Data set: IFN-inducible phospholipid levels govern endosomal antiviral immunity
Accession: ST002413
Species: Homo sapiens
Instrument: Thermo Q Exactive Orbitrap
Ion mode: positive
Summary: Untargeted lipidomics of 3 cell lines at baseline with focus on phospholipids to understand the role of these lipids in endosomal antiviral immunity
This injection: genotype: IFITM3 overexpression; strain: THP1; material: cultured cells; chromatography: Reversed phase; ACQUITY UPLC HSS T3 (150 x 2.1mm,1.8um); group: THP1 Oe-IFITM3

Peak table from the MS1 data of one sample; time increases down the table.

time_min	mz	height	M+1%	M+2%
0.78	598.0681	1.6e5	15	-
0.78	603.0242	6.5e4	-	-
0.78	581.0416	4.1e4	-	-
0.78	691.0613	1.7e4	-	-
0.81	344.0590	5.6e4	-	-
0.81	652.0527	5.3e4	-	-
0.81	611.0264	4.4e4	-	-
0.81	327.0797	3.2e4	-	-
0.81	276.0713	1.8e4	-	-
0.81	630.0707	2.7e5	19	-
0.81	589.0444	1.9e5	19	-
0.81	437.1334	1.0e5	-	-
0.81	305.0979	6.5e4	-	-
0.81	809.0105	4.9e4	-	-
0.81	304.0662	4.8e4	-	-
0.81	582.0614	4.8e4	-	-
0.81	424.1014	4.3e4	-	-
0.81	646.0363	3.2e4	-	-
0.81	637.1366	3.0e4	-	-
0.81	665.0063	2.6e4	-	-
0.81	1237.1513	2.2e4	-	-
0.81	605.0093	2.0e4	-	-
0.81	288.0645	1.9e4	-	-
0.81	664.0081	1.6e4	-	-
0.81	235.2014	1.5e4	-	-
0.81	286.0557	1.4e4	-	-
0.81	651.1069	1.2e4	-	-
0.83	322.0766	2.4e5	-	-
0.83	669.0781	2.2e5	32	51
0.83	625.1149	1.8e5	20	-
0.83	567.0620	1.8e5	17	-
0.83	426.9910	1.2e5	14	-
0.83	340.0811	7.8e4	-	-
0.83	292.9817	6.8e4	-	-
0.83	263.0870	6.7e4	-	-
0.83	590.0890	5.5e4	-	-
0.83	819.1239	5.3e4	-	-
0.83	274.9715	5.1e4	-	-
0.83	176.9946	4.0e4	-	-
0.83	307.0324	4.0e4	-	-
